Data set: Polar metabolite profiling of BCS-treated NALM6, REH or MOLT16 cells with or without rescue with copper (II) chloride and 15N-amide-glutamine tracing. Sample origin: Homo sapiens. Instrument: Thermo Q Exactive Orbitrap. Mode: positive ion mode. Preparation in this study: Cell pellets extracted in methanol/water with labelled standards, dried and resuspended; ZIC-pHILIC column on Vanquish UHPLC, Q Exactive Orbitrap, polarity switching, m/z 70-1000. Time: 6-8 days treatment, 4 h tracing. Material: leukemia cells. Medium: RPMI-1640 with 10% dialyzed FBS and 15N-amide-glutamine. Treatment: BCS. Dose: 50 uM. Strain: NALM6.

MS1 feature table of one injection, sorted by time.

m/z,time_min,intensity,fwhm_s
256.046,5.29,3.2e5,16
241.064,5.29,2.6e5,14
144.113,5.29,9.7e4,10
477.017,5.29,7.3e4,12
83.060,5.32,8.1e5,32
85.076,5.32,4.3e5,6
136.087,5.32,4.0e5,14
309.064,5.32,3.6e5,10
163.098,5.32,3.3e5,10
189.087,5.32,1.6e5,33
153.114,5.32,9.6e4,13
236.114,5.32,8.9e4,12
116.082,5.32,8.4e4,9
194.092,5.32,8.1e4,17
158.093,5.32,7.7e4,22
438.042,5.34,1.1e5,16
466.037,5.34,1.0e5,7
200.176,5.34,8.2e4,9
843.939,5.34,7.7e4,10
227.103,5.34,6.8e4,17
132.097,5.36,1.2e5,13
793.958,5.36,8.0e4,14
182.010,5.36,7.9e4,10
782.563,5.36,6.6e4,12
413.781,5.39,1.5e5,39
535.092,5.41,1.7e5,23
779.969,5.41,7.2e4,60
91.107,5.41,6.7e4,10
810.005,5.44,2.1e5,77
814.970,5.44,1.9e5,41
414.223,5.44,1.3e5,77
529.078,5.44,1.2e5,23
536.167,5.44,6.9e4,54
283.078,5.44,6.7e4,30
403.118,5.44,6.6e4,10
413.776,5.48,1.1e5,10
132.097,5.48,9.9e4,20
188.056,5.48,8.4e4,33
320.044,5.51,6.5e4,12
204.123,5.56,4.0e5,29
174.076,5.56,1.7e5,54
90.219,5.56,1.4e5,41
260.076,5.56,1.3e5,33
179.093,5.58,5.0e5,7
90.108,5.58,4.2e5,51
103.500,5.58,2.2e5,81
417.996,5.58,2.2e5,52
396.978,5.58,2.2e5,19
216.098,5.58,2.1e5,19
247.092,5.58,1.8e5,48
85.040,5.58,1.0e5,23
90.220,5.58,1.0e5,33
152.034,5.58,7.3e4,47
100.076,5.58,6.9e4,22
664.455,5.58,6.6e4,9
778.966,5.61,1.9e5,94
127.062,5.61,1.6e5,28
218.092,5.61,1.5e5,22
284.069,5.63,5.1e5,4
108.045,5.63,3.0e5,48
257.039,5.68,7.2e4,12
125.090,5.70,3.9e5,12
153.114,5.70,1.2e5,10
350.986,5.73,1.1e5,49
158.045,5.75,4.2e5,26
287.086,5.75,2.2e5,17
127.050,5.75,1.6e5,17
403.004,5.75,1.3e5,12
414.050,5.75,1.2e5,7
272.041,5.75,8.3e4,16
353.115,5.77,6.6e5,10
398.976,5.77,3.1e5,13
413.022,5.77,1.4e5,4
395.993,5.77,1.2e5,23
760.955,5.77,1.0e5,99
667.009,5.77,1.0e5,20
309.126,5.77,8.6e4,9
202.109,5.77,7.8e4,7
415.097,5.80,8.0e5,12
528.075,5.80,4.2e5,19
204.087,5.80,3.6e5,67
366.984,5.80,3.3e5,48
140.017,5.80,2.5e5,87
184.007,5.80,2.5e5,106
245.076,5.80,2.1e5,12
132.097,5.80,1.8e5,7
165.996,5.80,1.6e5,105
345.086,5.80,1.3e5,10
733.000,5.80,1.2e5,121
438.060,5.80,1.1e5,13
320.023,5.80,1.1e5,70
431.093,5.80,1.0e5,12
180.146,5.80,7.9e4,26
306.081,5.80,7.6e4,13
350.155,5.80,7.6e4,17
328.109,5.80,7.4e4,50
209.154,5.80,7.2e4,95
139.124,5.80,6.8e4,15
271.038,5.82,7.4e5,19
132.106,5.82,1.7e5,20
697.016,5.82,1.2e5,13
132.095,5.82,8.5e4,7
204.100,5.82,7.1e4,29
90.547,5.85,1.1e5,74
261.060,5.85,9.3e4,29
332.999,5.85,8.9e4,84
138.116,5.87,7.0e5,19
162.076,5.87,5.6e5,20
346.977,5.87,3.6e5,100
158.118,5.87,2.6e5,42
211.072,5.87,2.4e5,46
122.006,5.87,1.9e5,93
560.044,5.87,1.6e5,19
173.129,5.87,1.4e5,19
170.007,5.87,1.4e5,69
168.090,5.87,1.3e5,17
175.090,5.87,9.5e4,126
567.062,5.87,8.4e4,15
703.570,5.87,8.1e4,60
445.176,5.87,7.4e4,25
294.115,5.87,7.3e4,66
182.191,5.87,7.3e4,32
245.065,5.90,8.0e5,32
153.042,5.90,3.7e5,61
382.999,5.90,3.4e5,83
231.097,5.90,3.4e5,33
283.037,5.90,2.5e5,54
235.092,5.90,2.3e5,19
320.998,5.90,1.9e5,31
406.014,5.90,1.7e5,87
229.082,5.90,1.7e5,22
130.061,5.90,1.3e5,45
285.072,5.90,9.9e4,35
426.022,5.90,7.4e4,41
217.119,5.90,7.2e4,25
358.367,5.90,7.2e4,91
350.001,5.92,3.1e5,115
150.001,5.92,2.1e5,103
302.988,5.92,1.9e5,87
91.107,5.92,1.0e5,20
103.050,5.94,1.7e5,17
228.232,5.94,1.0e5,161
167.034,5.94,7.2e4,42
138.122,5.94,7.1e4,12
347.981,5.94,6.6e4,20
353.005,5.97,3.0e5,35
289.071,5.97,9.9e4,39
352.320,5.97,9.6e4,70
335.014,5.99,5.6e5,73
175.072,5.99,2.6e5,19
339.025,5.99,2.1e5,90
191.028,5.99,1.5e5,45
252.118,5.99,7.3e4,17
85.076,6.02,5.2e5,6
153.114,6.02,9.0e4,10
284.069,6.04,7.0e5,9
93.021,6.07,8.0e4,199
450.932,6.09,2.0e5,48
227.183,6.09,1.4e5,78
277.102,6.09,1.2e5,23
299.122,6.09,9.8e4,22
253.081,6.09,7.3e4,16
164.092,6.11,2.2e5,19
173.056,6.11,1.5e5,32
502.244,6.11,7.0e4,67
160.061,6.19,5.9e5,38
146.060,6.19,1.8e5,25
159.092,6.19,1.1e5,23
143.034,6.19,6.7e4,32
284.069,6.21,8.1e5,6
104.053,6.21,5.0e5,22
217.082,6.21,3.2e5,60
516.038,6.21,3.1e5,51
72.044,6.21,2.5e5,42
556.031,6.21,1.9e5,26
144.081,6.21,1.3e5,20
107.066,6.21,1.1e5,23
276.195,6.21,9.6e4,117
158.077,6.21,7.1e4,22
242.175,6.21,6.8e4,113
192.051,6.24,5.9e5,35
118.065,6.24,1.2e5,34
155.075,6.24,1.0e5,22
320.068,6.24,8.9e4,41
85.040,6.24,8.7e4,51
157.079,6.24,6.6e4,13
158.068,6.26,7.6e5,20
113.023,6.26,4.9e5,29
152.054,6.26,4.6e5,22
109.063,6.28,7.4e5,22
151.062,6.28,5.8e5,22
140.045,6.28,2.6e5,22
137.045,6.28,2.4e5,20
157.072,6.28,1.5e5,16
150.052,6.28,7.0e4,16
309.064,6.31,8.1e5,6
73.076,6.31,7.5e5,6
154.098,6.31,7.4e5,6
122.071,6.31,5.9e5,7
143.082,6.31,5.8e5,38
179.093,6.31,5.5e5,6
163.098,6.31,5.3e5,6
110.071,6.31,5.1e5,6
155.093,6.31,5.0e5,7
152.082,6.31,4.8e5,6
161.092,6.31,4.7e5,6
126.066,6.31,4.7e5,6
193.109,6.31,4.7e5,7
170.093,6.31,4.6e5,6
191.103,6.31,4.4e5,6
175.098,6.31,4.2e5,6
138.103,6.31,4.1e5,6
113.071,6.31,4.1e5,6
166.098,6.31,4.0e5,6
123.067,6.31,4.0e5,7
149.082,6.31,3.9e5,6
169.109,6.31,3.9e5,7
194.104,6.31,3.9e5,9
138.066,6.31,3.8e5,10
165.114,6.31,3.8e5,7
190.108,6.31,3.7e5,6
150.103,6.31,3.7e5,6
127.087,6.31,3.7e5,6
102.066,6.31,3.7e5,7
126.103,6.31,3.6e5,9
165.077,6.31,3.6e5,6
148.087,6.31,3.4e5,6
167.093,6.31,3.4e5,6
168.113,6.31,3.4e5,10
201.087,6.31,3.4e5,6
145.097,6.31,3.3e5,6
164.082,6.31,3.3e5,7
181.109,6.31,3.3e5,7
295.048,6.31,3.1e5,6
137.071,6.31,2.9e5,6
128.082,6.31,2.9e5,6
139.087,6.31,2.8e5,6
139.098,6.31,2.7e5,7
202.109,6.31,2.7e5,7
115.087,6.31,2.6e5,6
177.114,6.31,2.6e5,7
191.093,6.31,2.4e5,7
176.093,6.31,2.4e5,10
142.050,6.31,2.4e5,60
141.077,6.31,2.3e5,9
134.071,6.31,2.2e5,7
195.088,6.31,2.2e5,9
218.104,6.31,2.1e5,12
153.114,6.31,2.1e5,10
178.109,6.31,2.1e5,10
142.098,6.31,2.1e5,6
184.108,6.31,2.1e5,10
182.093,6.31,2.0e5,9
276.070,6.31,2.0e5,7
161.082,6.31,2.0e5,7
232.119,6.31,2.0e5,9
188.093,6.31,1.9e5,9
207.124,6.31,1.9e5,15
153.077,6.31,1.9e5,6
294.053,6.31,1.9e5,10
89.997,6.31,1.8e5,12
189.114,6.31,1.8e5,12
178.098,6.31,1.6e5,9
180.113,6.31,1.6e5,12
117.066,6.31,1.6e5,13
135.028,6.31,1.5e5,22
114.066,6.31,1.5e5,6
177.077,6.31,1.4e5,18
158.093,6.31,1.3e5,18
150.065,6.31,1.2e5,15
199.145,6.31,1.1e5,261
162.103,6.31,1.1e5,16
183.077,6.31,1.1e5,34
191.129,6.31,9.0e4,47
210.061,6.31,8.5e4,38
87.055,6.31,8.5e4,47
120.056,6.31,8.1e4,28
230.102,6.31,8.1e4,22
188.129,6.31,7.9e4,87
453.016,6.31,7.1e4,15
195.077,6.31,6.8e4,15
155.069,6.33,7.4e5,22
548.011,6.33,1.5e5,29
134.118,6.33,9.5e4,34
459.974,6.33,8.9e4,124
138.076,6.36,2.0e5,41
131.034,6.36,1.1e5,38
307.266,6.36,6.6e4,149
319.064,6.38,6.5e5,43
85.076,6.38,4.7e5,6
223.101,6.41,1.3e5,32
189.087,6.43,1.8e5,40
246.108,6.48,3.4e5,22
122.072,6.48,1.9e5,23
317.096,6.48,1.6e5,31
84.056,6.48,7.0e4,63
119.082,6.53,2.3e5,40
691.991,6.53,8.8e4,50
125.090,6.55,2.2e5,21
212.056,6.58,3.4e5,32
152.057,6.68,1.9e5,19
156.076,6.68,6.6e4,13
218.066,6.70,8.5e4,27
146.045,6.72,4.3e5,21
318.128,6.72,3.4e5,24
305.058,6.72,7.2e4,63
817.930,6.75,2.4e5,44
194.045,6.75,6.6e4,44
197.056,6.77,2.8e5,43
90.547,6.77,1.6e5,28
404.981,6.77,7.3e4,33
178.123,6.82,1.9e5,30
203.139,6.82,8.1e4,25
188.056,6.82,7.7e4,22
102.128,6.85,2.8e5,28
830.904,6.85,1.3e5,35
418.948,6.87,8.0e4,32
496.939,6.90,1.1e5,31
172.116,6.90,6.6e4,98
161.092,6.92,1.6e5,50
252.047,6.95,1.0e5,19
836.908,6.97,5.8e5,22
90.091,6.97,1.9e5,16
98.071,7.00,5.6e5,9
85.076,7.00,4.3e5,4
852.882,7.00,1.6e5,22
168.077,7.00,1.4e5,25
630.046,7.00,1.3e5,22
132.095,7.02,2.0e5,18
141.139,7.02,7.2e4,31
77.091,7.05,8.0e5,24
456.916,7.05,7.4e4,19
177.088,7.07,1.8e5,19
123.097,7.07,1.2e5,24
457.303,7.07,9.7e4,55
101.116,7.07,7.5e4,59
232.042,7.07,7.5e4,28
413.140,7.07,7.1e4,12
72.081,7.09,5.1e5,27
440.942,7.09,3.6e5,19
240.109,7.09,2.4e5,28
224.039,7.09,1.3e5,22
103.039,7.09,1.2e5,84
196.004,7.09,8.6e4,21
436.141,7.12,2.9e5,12
220.094,7.12,2.2e5,13
804.940,7.12,1.2e5,13
183.062,7.12,8.9e4,22
205.086,7.12,7.7e4,105
116.065,7.14,2.7e5,16
444.379,7.14,1.6e5,108
155.974,7.14,1.5e5,16
408.970,7.14,1.4e5,13
199.002,7.14,1.2e5,18
140.002,7.14,1.2e5,27
161.165,7.14,9.5e4,30
102.066,7.14,8.1e4,10
518.257,7.14,7.3e4,50
165.051,7.17,7.3e5,25
197.001,7.17,7.2e5,16
181.029,7.17,4.3e5,25
173.201,7.17,3.1e5,109
721.503,7.17,1.5e5,68
206.077,7.17,1.4e5,25
222.055,7.17,9.1e4,21
124.024,7.17,8.8e4,27
127.050,7.19,5.6e5,6
117.068,7.19,2.8e5,9
205.118,7.19,2.7e5,12
364.124,7.19,2.3e5,12
164.092,7.19,1.2e5,18
167.049,7.19,8.2e4,24
806.938,7.22,2.2e5,9
461.358,7.22,1.9e5,59
361.123,7.22,1.8e5,18
784.954,7.22,1.6e5,9
160.133,7.22,1.4e5,21
410.967,7.22,9.8e4,9
116.066,7.24,7.4e5,10
116.074,7.24,6.1e5,19
305.097,7.24,4.8e5,10
227.066,7.24,4.4e5,10
261.143,7.24,4.0e5,10
214.032,7.24,3.6e5,10
282.082,7.24,3.3e5,10
190.108,7.24,3.0e5,32
116.076,7.24,2.9e5,16
388.986,7.24,2.9e5,10
273.071,7.24,2.5e5,10
187.108,7.24,2.2e5,12
297.068,7.24,1.9e5,15
271.092,7.24,1.9e5,13
190.084,7.24,1.6e5,9
116.064,7.24,1.5e5,18
186.040,7.24,1.4e5,12
213.087,7.24,1.2e5,16
355.160,7.24,1.2e5,7
432.148,7.24,1.1e5,9
325.063,7.24,1.0e5,7
306.117,7.24,9.6e4,6
